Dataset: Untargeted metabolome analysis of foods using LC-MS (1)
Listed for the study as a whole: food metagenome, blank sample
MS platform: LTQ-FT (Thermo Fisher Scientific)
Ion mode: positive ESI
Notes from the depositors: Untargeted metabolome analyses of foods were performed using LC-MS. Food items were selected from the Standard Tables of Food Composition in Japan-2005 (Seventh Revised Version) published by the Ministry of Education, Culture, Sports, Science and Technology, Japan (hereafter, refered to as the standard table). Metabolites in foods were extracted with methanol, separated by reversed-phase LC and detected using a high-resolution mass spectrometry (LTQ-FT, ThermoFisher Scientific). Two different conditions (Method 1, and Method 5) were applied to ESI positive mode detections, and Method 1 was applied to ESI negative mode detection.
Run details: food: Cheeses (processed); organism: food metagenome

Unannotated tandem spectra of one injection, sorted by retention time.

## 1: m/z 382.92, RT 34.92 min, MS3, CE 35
+ (≤ 5 %) at m/z 287.5724	308.6985	199.2000	295.1539.
++ (5–20 %) at m/z 185.0871	303.2597	374.4796	327.5064	156.7602	339.2099.
+++ (20–50 %) at m/z 373.7379	360.0880	317.3051.
++++ (> 50 %) at m/z 326.3202.

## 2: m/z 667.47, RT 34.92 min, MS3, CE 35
++ (5–20 %) at m/z 637.5061	519.0533	434.3492	649.4819	356.2076	508.3839	491.2484	650.4471	217.0392	632.5192.
+++ (20–50 %) at m/z 536.0684	373.3324.
++++ (> 50 %) at m/z 451.3776	554.4310.

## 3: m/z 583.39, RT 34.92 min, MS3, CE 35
++ (5–20 %) at m/z 554.8333	572.1104	558.6696	571.4286	574.8332	510.7059	464.3890	388.1339	525.9607	573.8881.
+++ (20–50 %) at m/z 550.1258	506.8287.
++++ (> 50 %) at m/z 519.4988	431.8065.

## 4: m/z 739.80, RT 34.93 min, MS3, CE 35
+++ (20–50 %) at m/z 702.4921	701.2024	658.3353	620.9102	682.8340	659.1971	489.0945	562.5569	692.5027.
++++ (> 50 %) at m/z 728.3176	701.8364	646.9683	724.8660	696.5476.

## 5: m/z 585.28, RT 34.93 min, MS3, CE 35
++ (5–20 %) at m/z 472.3187	341.0660	244.0479	557.3135	339.2678	539.3327	455.2800.
+++ (20–50 %) at m/z 540.2914	550.2744	359.1753	522.2646	453.3378.
++++ (> 50 %) at m/z 568.3121	567.2693.

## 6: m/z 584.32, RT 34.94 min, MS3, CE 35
++ (5–20 %) at m/z 339.2400	556.3109	539.2349	522.2330	549.3918	453.2498	471.2722	341.1826	357.2131	566.2103	454.2875	340.1638.
+++ (20–50 %) at m/z 550.3741.
++++ (> 50 %) at m/z 567.2719.

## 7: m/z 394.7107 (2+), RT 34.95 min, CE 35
+ (≤ 5 %) at m/z 243.0778	132.0087	329.2413.
++ (5–20 %) at m/z 371.7155	261.1560	376.7236.
+++ (20–50 %) at m/z 385.7389	528.3934.
++++ (> 50 %) at m/z 657.4361.

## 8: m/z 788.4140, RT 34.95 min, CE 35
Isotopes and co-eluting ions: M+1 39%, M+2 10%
+ (≤ 5 %) at m/z 399.2861	382.3062	753.5485	772.5944.
++ (5–20 %) at m/z 658.4810	511.3587	640.4706	629.5089	500.4346.
+++ (20–50 %) at m/z 657.4233	528.3757	770.6987.
++++ (> 50 %) at m/z 771.5124	675.4660.

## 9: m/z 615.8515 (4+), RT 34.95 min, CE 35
+ (≤ 5 %) at m/z 1918.4843	658.8206	701.6650	1987.5590	579.2009	1993.9286.
++ (5–20 %) at m/z 600.5881	576.3232	1976.7494	1971.2058.
+++ (20–50 %) at m/z 777.5376	555.1862.
++++ (> 50 %) at m/z 583.3690	739.8163.

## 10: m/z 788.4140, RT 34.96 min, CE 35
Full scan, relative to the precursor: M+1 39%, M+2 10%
++ (5–20 %) at m/z 770.6346	511.3788	640.4109	529.4561	629.4460	500.3671	659.5035.
+++ (20–50 %) at m/z 657.4599	772.5007	528.3434	658.4252	676.4438.
++++ (> 50 %) at m/z 771.5235	675.4484.

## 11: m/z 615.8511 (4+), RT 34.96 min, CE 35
+ (≤ 5 %) at m/z 1908.9495	701.7232	578.9700	572.0211	550.2503.
++ (5–20 %) at m/z 555.1672	1985.4943	600.5200	576.4188	1997.2164.
+++ (20–50 %) at m/z 777.6541	1989.1666.
++++ (> 50 %) at m/z 583.4554	739.8928.

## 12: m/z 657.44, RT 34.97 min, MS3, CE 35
+ (≤ 5 %) at m/z 371.3586	613.5259	612.5694	241.2321	286.2817	483.3850	268.7809.
++ (5–20 %) at m/z 500.4436	639.4068	511.2592	399.3506.
+++ (20–50 %) at m/z 640.4809.
++++ (> 50 %) at m/z 528.3386	629.5378.

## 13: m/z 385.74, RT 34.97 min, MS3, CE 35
+ (≤ 5 %) at m/z 129.8627	320.2269	377.7977	286.1723	225.1051	321.3976	329.2353.
++ (5–20 %) at m/z 367.5482	354.0412	243.2545	298.2357.
+++ (20–50 %) at m/z 362.6799	371.8628.
++++ (> 50 %) at m/z 376.7831.

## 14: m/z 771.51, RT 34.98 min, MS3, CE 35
+ (≤ 5 %) at m/z 725.4504	529.4429	483.4792	754.4723	381.6741	493.8937.
++ (5–20 %) at m/z 612.4095	753.4491	269.1586	382.3810	241.1247.
++++ (> 50 %) at m/z 658.4155	511.4479	640.4748.

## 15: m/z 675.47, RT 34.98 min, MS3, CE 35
+ (≤ 5 %) at m/z 483.3665	286.1969.
++ (5–20 %) at m/z 511.4149	657.5563	500.3929	529.3137	399.4458	640.3497	382.1234	371.3677	269.2097.
+++ (20–50 %) at m/z 546.5157.
++++ (> 50 %) at m/z 658.5290	528.3558.

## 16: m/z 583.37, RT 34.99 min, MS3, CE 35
++ (5–20 %) at m/z 501.2226	464.1845	558.6821	573.6049	543.8063	454.9559.
+++ (20–50 %) at m/z 554.9052	425.9557	571.6938	574.8463.
++++ (> 50 %) at m/z 519.6417	506.9804	431.8073	549.8862.

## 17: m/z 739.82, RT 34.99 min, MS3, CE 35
++ (5–20 %) at m/z 730.5795	638.5508	682.8632	728.7918	583.2356	696.9134	714.4956.
+++ (20–50 %) at m/z 695.9536	701.4049	658.7737	719.0828	647.3835	702.3304.
++++ (> 50 %) at m/z 727.9821.

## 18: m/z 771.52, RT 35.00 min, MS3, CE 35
+ (≤ 5 %) at m/z 241.1379	529.5205.
++ (5–20 %) at m/z 753.4970	659.5600	269.0964	641.5021	512.3724	612.4079	382.3069	483.3776	754.5104.
++++ (> 50 %) at m/z 658.3924	640.3629	511.2993.

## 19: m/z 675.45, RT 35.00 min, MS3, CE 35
++ (5–20 %) at m/z 657.5056	529.4541	511.2159	500.5074	399.3016	269.1255	512.2474	547.3972	616.3558	382.4006.
+++ (20–50 %) at m/z 546.4207	659.3873.
++++ (> 50 %) at m/z 658.3947	528.3565.

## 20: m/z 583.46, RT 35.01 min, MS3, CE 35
++ (5–20 %) at m/z 574.7988	432.5085	426.3209	550.8812	573.8297	510.8773	521.0811	572.2745.
+++ (20–50 %) at m/z 507.0178	555.1368	571.3539.
++++ (> 50 %) at m/z 519.5970	431.7956	549.9850.

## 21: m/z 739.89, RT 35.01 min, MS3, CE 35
+++ (20–50 %) at m/z 719.3916	646.9388	658.6373	647.5461	620.6908	653.1170	706.0291	550.0021	640.5548	649.3411	519.2552.
++++ (> 50 %) at m/z 727.9566	701.7396	696.0098.

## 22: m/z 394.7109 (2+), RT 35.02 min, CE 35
+ (≤ 5 %) at m/z 329.2243	639.3812.
++ (5–20 %) at m/z 371.7981	376.6914	261.1629	132.0228	243.1544.
+++ (20–50 %) at m/z 385.6949	528.4562.
++++ (> 50 %) at m/z 657.4023.

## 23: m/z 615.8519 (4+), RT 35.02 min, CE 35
+ (≤ 5 %) at m/z 572.0786	549.9159	1951.0841	1992.3308	1966.9467	659.1334.
++ (5–20 %) at m/z 555.1120	600.4224	576.3834	701.7388	578.9571.
+++ (20–50 %) at m/z 777.4775.
++++ (> 50 %) at m/z 583.3807	739.8509.

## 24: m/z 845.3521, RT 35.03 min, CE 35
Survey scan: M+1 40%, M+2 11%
+ (≤ 5 %) at m/z 714.4512	671.1623	358.2173	457.1999.
++ (5–20 %) at m/z 585.6019	732.5335	827.2923	681.2155.
+++ (20–50 %) at m/z 586.2205.
++++ (> 50 %) at m/z 699.2345.

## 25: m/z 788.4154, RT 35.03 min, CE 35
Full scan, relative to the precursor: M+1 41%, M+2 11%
+ (≤ 5 %) at m/z 399.3597	382.1597	772.4941	753.5076.
++ (5–20 %) at m/z 770.6942	658.4111	511.3074	640.4706	629.5189	500.3918.
+++ (20–50 %) at m/z 657.4175	528.3752.
++++ (> 50 %) at m/z 771.4941	675.5170.

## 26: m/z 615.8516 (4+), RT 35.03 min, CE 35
+ (≤ 5 %) at m/z 1885.9513.
++ (5–20 %) at m/z 1978.1306	1889.7648	600.3679	576.3118	1927.0305	701.7060	658.9878	582.7990	431.8637.
+++ (20–50 %) at m/z 777.5434	555.2083.
++++ (> 50 %) at m/z 583.4662	739.9107.

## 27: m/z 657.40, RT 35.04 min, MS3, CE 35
+ (≤ 5 %) at m/z 612.4351	371.2693	382.5277	613.4682	381.8987.
++ (5–20 %) at m/z 500.4052	639.4411	511.4445	399.3250.
+++ (20–50 %) at m/z 640.4081.
++++ (> 50 %) at m/z 528.3748	629.4555.

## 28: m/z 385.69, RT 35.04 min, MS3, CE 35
+ (≤ 5 %) at m/z 354.3090	298.4005	259.1347	174.8755.
++ (5–20 %) at m/z 289.2027	320.2021	243.0615	367.8007	353.6284	312.1077	377.5214.
+++ (20–50 %) at m/z 371.8126	362.8110.
++++ (> 50 %) at m/z 376.7383.

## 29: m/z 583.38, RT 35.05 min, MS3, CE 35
++ (5–20 %) at m/z 544.1881	526.6292	426.3602	422.7704	550.7200	365.5510.
+++ (20–50 %) at m/z 554.9094	572.0847	573.6046	507.1373	511.1185.
++++ (> 50 %) at m/z 519.4561	431.7892	549.9033.

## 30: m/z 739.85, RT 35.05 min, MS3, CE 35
++ (5–20 %) at m/z 647.8585	574.0583	652.5873	454.2618	543.8592	691.1292	358.1835.
+++ (20–50 %) at m/z 658.7369	647.1716	620.8217	730.7366	724.8381.
++++ (> 50 %) at m/z 728.1544	701.8585.

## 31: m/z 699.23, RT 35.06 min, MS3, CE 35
+ (≤ 5 %) at m/z 469.2008	245.2279	558.1492	439.1710	374.1618.
++ (5–20 %) at m/z 457.2200	663.3282	568.1823	671.0544	487.1049.
+++ (20–50 %) at m/z 681.2334	358.2387	653.3362.
++++ (> 50 %) at m/z 586.1541.

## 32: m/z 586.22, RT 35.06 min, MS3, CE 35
++ (5–20 %) at m/z 558.3133	550.1928	356.1000	374.2235	439.1629	185.0246	557.7130	227.2594	428.2788.
+++ (20–50 %) at m/z 456.4719	540.3919.
++++ (> 50 %) at m/z 457.1354	245.0246	568.2687.

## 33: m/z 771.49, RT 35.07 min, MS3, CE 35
+ (≤ 5 %) at m/z 725.4423	622.7985	268.6528	529.4622.
++ (5–20 %) at m/z 753.5421	483.4800	269.2678	382.3209	241.0753	612.4807.
++++ (> 50 %) at m/z 658.3803	640.4431	511.3607.

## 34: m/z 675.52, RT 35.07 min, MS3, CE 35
+ (≤ 5 %) at m/z 286.3076	269.2548	616.4910	659.2586	640.4832	629.4934.
++ (5–20 %) at m/z 399.3508	657.3923	511.3075	500.4650	529.4024.
+++ (20–50 %) at m/z 528.3234	546.3801.
++++ (> 50 %) at m/z 658.3784.

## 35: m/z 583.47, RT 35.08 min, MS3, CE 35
++ (5–20 %) at m/z 573.9363	550.2487	567.5503	507.4788	555.3912	544.9702	540.9754	464.4346	510.5682	549.5787.
+++ (20–50 %) at m/z 571.9126	506.8778.
++++ (> 50 %) at m/z 519.4929	431.8558.

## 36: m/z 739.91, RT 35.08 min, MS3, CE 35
++ (5–20 %) at m/z 647.0621	647.8571	702.3359	658.9467	696.5659	706.9001	519.2346	614.9503	654.8649	664.1618.
+++ (20–50 %) at m/z 695.8371.
++++ (> 50 %) at m/z 701.6418	728.0516	724.8427.

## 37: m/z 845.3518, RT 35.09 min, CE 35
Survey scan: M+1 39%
+ (≤ 5 %) at m/z 457.0443	671.1324	358.2884.
++ (5–20 %) at m/z 827.2399	681.2139	732.5186	585.5261	714.3764.
+++ (20–50 %) at m/z 586.3102.
++++ (> 50 %) at m/z 699.2036.

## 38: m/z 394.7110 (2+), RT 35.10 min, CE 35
+ (≤ 5 %) at m/z 243.1054	329.1376	132.0186	639.4394.
++ (5–20 %) at m/z 371.7487	261.0761	376.8132.
+++ (20–50 %) at m/z 385.6824	528.3410.
++++ (> 50 %) at m/z 657.5034.

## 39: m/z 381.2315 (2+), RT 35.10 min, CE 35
+ (≤ 5 %) at m/z 423.4593	267.2934	534.4822	276.2288	437.3526.
++ (5–20 %) at m/z 615.3472	211.0570	349.5189	552.4617	372.6524.
+++ (20–50 %) at m/z 551.4100	649.5244.
++++ (> 50 %) at m/z 324.8769	648.4522.

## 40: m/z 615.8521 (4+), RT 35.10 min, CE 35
++ (5–20 %) at m/z 1985.2067	600.3510	1983.7927	1941.4120	1963.7433	576.2570	1918.3356	572.0563	701.5950	1905.8723.
+++ (20–50 %) at m/z 777.4622	555.0646.
++++ (> 50 %) at m/z 583.2882	739.6697.

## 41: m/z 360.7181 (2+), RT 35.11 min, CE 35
+ (≤ 5 %) at m/z 182.0637	329.3028	560.3431	392.2792	589.4454.
++ (5–20 %) at m/z 351.7563	443.3294	230.2021	342.3275	337.7103	491.0989.
+++ (20–50 %) at m/z 539.4336.
++++ (> 50 %) at m/z 442.3311	279.1524.

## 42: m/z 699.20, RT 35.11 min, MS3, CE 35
+ (≤ 5 %) at m/z 568.1752	487.3088	469.3101	298.1805	558.1559	636.7263.
++ (5–20 %) at m/z 653.2885	457.1542	663.3466	671.1478	245.0667.
+++ (20–50 %) at m/z 358.2211.
++++ (> 50 %) at m/z 586.1638	681.2856.

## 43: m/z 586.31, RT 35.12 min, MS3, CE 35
++ (5–20 %) at m/z 557.5493	343.2626	185.1444	523.7982	356.1312	551.5284	413.1622.
+++ (20–50 %) at m/z 558.2898	550.3549	374.0206.
++++ (> 50 %) at m/z 568.2661	457.3607	245.0261	456.6026.

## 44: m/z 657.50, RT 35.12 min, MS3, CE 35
+ (≤ 5 %) at m/z 286.2178	371.5575	612.4185.
++ (5–20 %) at m/z 639.4456	511.3698	500.4742	399.4078.
+++ (20–50 %) at m/z 640.5217.
++++ (> 50 %) at m/z 528.3517	629.4270.

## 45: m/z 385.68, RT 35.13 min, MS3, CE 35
+ (≤ 5 %) at m/z 286.3163	364.2531	377.6973	382.7232	344.9971.
++ (5–20 %) at m/z 353.9041	367.7870	320.2044	243.1496	312.1092	372.5113.
+++ (20–50 %) at m/z 371.7665	362.7738.
++++ (> 50 %) at m/z 376.6821.

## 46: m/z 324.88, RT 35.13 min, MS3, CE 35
+ (≤ 5 %) at m/z 227.1514	307.2171	293.1665	148.1418	242.9663.
++ (5–20 %) at m/z 129.0482	147.0132	129.9548.
+++ (20–50 %) at m/z 226.1644.
++++ (> 50 %) at m/z 316.4011.

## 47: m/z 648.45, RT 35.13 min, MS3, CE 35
++ (5–20 %) at m/z 561.7396	551.4908	631.4503	561.0762	485.3839	534.5024.
+++ (20–50 %) at m/z 474.1810	613.5142	520.4734	226.0276.
++++ (> 50 %) at m/z 502.3269	630.4169	389.1768	423.4035.

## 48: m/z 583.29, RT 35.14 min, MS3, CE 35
++ (5–20 %) at m/z 535.0045	520.0256	574.7653	464.2761	520.7836	558.6758	571.9011.
+++ (20–50 %) at m/z 431.7213	554.9388	571.0585	573.4322.
++++ (> 50 %) at m/z 549.9636	507.0189	519.3167.

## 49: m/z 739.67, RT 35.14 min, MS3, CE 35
++ (5–20 %) at m/z 696.5490	658.5651	519.4325	688.3193.
+++ (20–50 %) at m/z 730.0380	724.4402	647.1473	695.6445	722.2133	620.4870	659.3360.
++++ (> 50 %) at m/z 701.6720	727.8419	728.4851.

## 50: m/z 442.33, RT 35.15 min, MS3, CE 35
++ (5–20 %) at m/z 378.4198	414.4306	407.2965	311.2213	380.4408	406.2942	398.3966	325.3080	230.1103	399.4632.
+++ (20–50 %) at m/z 341.3215.
++++ (> 50 %) at m/z 343.2435	424.3598	369.2524.

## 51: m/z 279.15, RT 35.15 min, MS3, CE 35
+ (≤ 5 %) at m/z 262.2993.
++ (5–20 %) at m/z 135.9362.
+++ (20–50 %) at m/z 261.0591.
++++ (> 50 %) at m/z 182.1152	233.2011.

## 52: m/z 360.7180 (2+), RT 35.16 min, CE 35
+ (≤ 5 %) at m/z 229.0609	560.3856	270.1703.
++ (5–20 %) at m/z 342.1635	351.8169	230.1371	491.2471	182.0455	443.4473	392.2497	337.7722.
+++ (20–50 %) at m/z 539.3528.
++++ (> 50 %) at m/z 442.2948	279.1508.

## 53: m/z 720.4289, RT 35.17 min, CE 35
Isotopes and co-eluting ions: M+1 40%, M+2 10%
+ (≤ 5 %) at m/z 424.3167	392.2774	279.1916	341.3521	539.4391	407.4276	311.3478	414.4193.
++ (5–20 %) at m/z 369.2238	343.3202.
++++ (> 50 %) at m/z 442.3406.

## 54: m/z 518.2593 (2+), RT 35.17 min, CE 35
+ (≤ 5 %) at m/z 847.5767	509.3897	508.4479	466.8848	475.4146.
++ (5–20 %) at m/z 821.5565.
+++ (20–50 %) at m/z 480.8080.
++++ (> 50 %) at m/z 411.3162.

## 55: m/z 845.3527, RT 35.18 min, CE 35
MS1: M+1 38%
+ (≤ 5 %) at m/z 697.4839	731.9429	456.3682.
++ (5–20 %) at m/z 827.3752	686.4935	810.4622	681.0381	557.5577	326.1239.
+++ (20–50 %) at m/z 714.5295	585.4413	586.2390.
++++ (> 50 %) at m/z 699.2177	732.5682.

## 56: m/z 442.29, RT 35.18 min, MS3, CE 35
++ (5–20 %) at m/z 398.4875	378.3762	407.3018	406.3607	329.3752	311.3907	380.3951	425.3058	325.3184.
+++ (20–50 %) at m/z 369.2425	341.3463	414.4577.
++++ (> 50 %) at m/z 343.2983	424.3265.

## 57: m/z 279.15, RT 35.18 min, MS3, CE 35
++ (5–20 %) at m/z 165.0300	261.1266.
++++ (> 50 %) at m/z 182.0068	233.1850.

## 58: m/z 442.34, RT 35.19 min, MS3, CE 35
++ (5–20 %) at m/z 414.3614	398.4039	406.3305	341.3994	380.4497	407.2334	325.3483	397.6193	230.1973.
+++ (20–50 %) at m/z 369.2760	378.3644	311.3106.
++++ (> 50 %) at m/z 343.2656	424.3473.

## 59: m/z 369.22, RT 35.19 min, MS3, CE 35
+ (≤ 5 %) at m/z 332.0443.
++ (5–20 %) at m/z 256.2470	252.1398	240.5186	324.4051	323.4760	210.2458	333.2866	322.6795.
+++ (20–50 %) at m/z 351.3225	270.0737.
++++ (> 50 %) at m/z 238.2746	341.4109	223.1735.

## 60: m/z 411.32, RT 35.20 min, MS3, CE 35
+ (≤ 5 %) at m/z 277.0141	185.0565	317.2288	362.6808	157.0212.
++ (5–20 %) at m/z 402.3109	364.7102.
++++ (> 50 %) at m/z 359.8120	373.7449.
